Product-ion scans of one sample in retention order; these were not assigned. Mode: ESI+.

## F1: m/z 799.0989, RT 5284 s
dominant [> 50 %]:
739.677 / 780.847 / 781.844
major [20–50 %]:
738.605 / 740.660 / 741.605
minor [5–20 %]:
429.192 / 547.411 / 711.850 / 714.347 / 737.706 / 755.648 / 763.649 / 782.781

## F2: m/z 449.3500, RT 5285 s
dominant [> 50 %]:
449.356
minor [5–20 %]:
95.085 / 97.103 / 100.111 / 109.101 / 123.080 / 123.116 / 137.132 / 149.022 / 150.026 / 181.080 / 335.180 / 431.314 / 431.352

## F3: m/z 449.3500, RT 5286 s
dominant [> 50 %]:
141.042 / 142.089 / 290.102 / 291.122 / 431.353
major [20–50 %]:
289.167 / 308.208 / 309.151 / 389.214
minor [5–20 %]:
86.072 / 100.042 / 307.244 / 391.311 / 433.127

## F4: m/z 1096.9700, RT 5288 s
dominant [> 50 %]:
902.947 / 1078.999
minor [5–20 %]:
893.782 / 928.063 / 976.925 / 993.095 / 1020.991 / 1036.733 / 1066.915 / 1077.999 / 1079.921
trace [≤ 5 %]:
705.754 / 798.860 / 903.837

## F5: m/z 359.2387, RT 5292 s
dominant [> 50 %]:
341.188 / 342.286
major [20–50 %]:
211.153 / 271.110 / 299.105
minor [5–20 %]:
123.034 / 137.023 / 213.081 / 285.205 / 296.318 / 301.218 / 314.254 / 317.072 / 323.338

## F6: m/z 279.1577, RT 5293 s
dominant [> 50 %]:
205.010 / 261.183
major [20–50 %]:
148.997
minor [5–20 %]:
165.067 / 167.017 / 219.195 / 221.190 / 237.122 / 243.266 / 251.259
trace [≤ 5 %]:
163.171 / 223.198 / 235.168 / 262.104

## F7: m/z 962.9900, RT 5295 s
dominant [> 50 %]:
904.936 / 944.951
major [20–50 %]:
831.729 / 902.750 / 903.819 / 927.976 / 945.950
minor [5–20 %]:
267.251 / 311.358 / 429.339 / 570.116 / 758.857 / 827.596 / 919.388

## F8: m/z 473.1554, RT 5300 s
dominant [> 50 %]:
195.035
major [20–50 %]:
237.082
minor [5–20 %]:
103.075 / 116.967 / 123.041 / 255.119 / 267.117 / 281.135 / 296.941 / 361.156 / 417.217
trace [≤ 5 %]:
181.082 / 209.076 / 341.156

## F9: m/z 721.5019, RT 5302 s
dominant [> 50 %]:
661.508 / 703.573
major [20–50 %]:
184.055 / 517.473 / 591.458 / 647.400 / 663.673
minor [5–20 %]:
531.441 / 533.339 / 589.571 / 623.620 / 633.547 / 662.335 / 663.069

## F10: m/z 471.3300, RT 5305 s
dominant [> 50 %]:
397.347 / 453.364
major [20–50 %]:
270.311 / 271.231 / 281.153 / 309.252 / 325.194 / 330.314 / 331.292 / 341.223 / 383.384 / 411.333 / 413.303 / 454.410

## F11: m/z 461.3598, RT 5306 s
dominant [> 50 %]:
149.022
minor [5–20 %]:
100.112 / 137.057 / 181.082 / 195.097 / 255.119 / 269.135 / 329.156 / 387.167
trace [≤ 5 %]:
123.041 / 183.061 / 373.339 / 389.247 / 443.342

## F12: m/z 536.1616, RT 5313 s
dominant [> 50 %]:
149.044 / 281.050 / 299.060
major [20–50 %]:
344.975 / 415.035
minor [5–20 %]:
167.055 / 221.083 / 223.062 / 239.094 / 326.964 / 341.017 / 359.027 / 417.855 / 476.869

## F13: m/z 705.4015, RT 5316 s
dominant [> 50 %]:
259.063
major [20–50 %]:
184.072
minor [5–20 %]:
123.041 / 181.083 / 453.216 / 469.326 / 579.351
trace [≤ 5 %]:
100.112 / 195.100 / 209.078 / 209.112 / 239.124 / 255.119 / 636.766

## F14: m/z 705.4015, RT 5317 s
dominant [> 50 %]:
259.047 / 469.375
minor [5–20 %]:
579.357 / 645.663 / 686.979 / 687.751
trace [≤ 5 %]:
184.186 / 473.455 / 559.437 / 575.513 / 589.546 / 617.544 / 647.460 / 673.502

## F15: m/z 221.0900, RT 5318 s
dominant [> 50 %]:
221.086
major [20–50 %]:
118.983 / 161.030
minor [5–20 %]:
179.040
trace [≤ 5 %]:
90.952 / 102.952 / 104.967 / 116.967 / 132.998 / 136.993 / 160.926

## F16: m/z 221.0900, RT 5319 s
dominant [> 50 %]:
203.087
major [20–50 %]:
161.052 / 163.063 / 175.153
minor [5–20 %]:
110.996 / 121.105 / 123.100 / 135.152 / 149.108 / 151.085 / 164.145 / 165.122 / 177.162 / 179.133

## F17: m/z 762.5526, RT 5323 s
dominant [> 50 %]:
100.112 / 184.072
minor [5–20 %]:
495.263 / 551.324 / 607.388
trace [≤ 5 %]:
185.076 / 663.449

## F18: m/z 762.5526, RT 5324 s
dominant [> 50 %]:
663.478
minor [5–20 %]:
184.031 / 607.366 / 744.779
trace [≤ 5 %]:
506.183 / 577.693 / 664.304 / 702.620 / 704.751 / 745.735

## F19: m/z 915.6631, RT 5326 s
dominant [> 50 %]:
469.386
minor [5–20 %]:
855.729 / 897.059 / 897.912
trace [≤ 5 %]:
830.628 / 857.924 / 898.715

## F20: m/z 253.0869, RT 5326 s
dominant [> 50 %]:
108.926
major [20–50 %]:
132.962 / 168.983
minor [5–20 %]:
100.112 / 116.967 / 126.936 / 211.030
trace [≤ 5 %]:
95.085 / 109.101 / 123.080 / 123.116 / 149.132 / 150.973 / 195.099

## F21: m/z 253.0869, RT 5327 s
dominant [> 50 %]:
211.025
major [20–50 %]:
235.202
minor [5–20 %]:
168.999 / 193.021 / 195.073 / 207.231 / 217.183
trace [≤ 5 %]:
123.093 / 147.072 / 151.051 / 165.140 / 175.125 / 179.165 / 197.168

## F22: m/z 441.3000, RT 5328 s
dominant [> 50 %]:
423.340
major [20–50 %]:
269.125 / 283.177 / 309.159 / 311.194 / 353.238 / 367.128 / 381.289 / 383.221 / 424.368
minor [5–20 %]:
237.174 / 251.253 / 259.096 / 315.259

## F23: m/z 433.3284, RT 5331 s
dominant [> 50 %]:
98.984
major [20–50 %]:
149.022
minor [5–20 %]:
208.952 / 210.949
trace [≤ 5 %]:
212.946 / 238.999

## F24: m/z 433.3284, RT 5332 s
dominant [> 50 %]:
127.065 / 141.069 / 275.079 / 289.149 / 320.926
major [20–50 %]:
85.112 / 293.156 / 307.184 / 322.948 / 415.350
minor [5–20 %]:
99.106 / 148.978 / 211.005 / 319.054

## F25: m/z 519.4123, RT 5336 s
dominant [> 50 %]:
501.421 / 519.410
major [20–50 %]:
445.230 / 459.318 / 461.351 / 502.326
minor [5–20 %]:
181.046 / 255.067 / 313.174 / 387.256 / 403.169 / 431.110 / 457.426 / 483.524

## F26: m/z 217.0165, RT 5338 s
dominant [> 50 %]:
155.066 / 157.073 / 172.981 / 199.030
major [20–50 %]:
158.096 / 175.090 / 176.005
minor [5–20 %]:
110.960 / 129.028 / 156.086 / 159.167 / 161.031 / 189.207 / 200.103

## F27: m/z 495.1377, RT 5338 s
dominant [> 50 %]:
259.063
minor [5–20 %]:
383.138 / 439.200

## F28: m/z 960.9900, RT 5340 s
dominant [> 50 %]:
943.894 / 960.989
major [20–50 %]:
900.888 / 903.045 / 925.949 / 942.944
minor [5–20 %]:
672.686 / 828.888 / 847.775 / 876.654 / 887.370 / 914.775 / 917.887 / 925.087

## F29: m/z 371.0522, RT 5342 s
dominant [> 50 %]:
355.066
major [20–50 %]:
259.144 / 329.013
minor [5–20 %]:
128.956 / 147.051 / 194.984 / 241.111 / 311.114 / 353.223
trace [≤ 5 %]:
239.142 / 268.213 / 294.932 / 313.089 / 352.333

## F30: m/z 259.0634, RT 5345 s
dominant [> 50 %]:
199.116 / 217.040 / 241.112
major [20–50 %]:
157.042 / 242.205
minor [5–20 %]:
123.146 / 139.128 / 143.126 / 175.136 / 177.080 / 179.064 / 203.122 / 213.101 / 222.905

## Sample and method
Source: Mus musculus
MS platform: LTQ Orbitrap Velos
Time: 2 days
Treatment: mock infection (PBS)
Material: lung
Method: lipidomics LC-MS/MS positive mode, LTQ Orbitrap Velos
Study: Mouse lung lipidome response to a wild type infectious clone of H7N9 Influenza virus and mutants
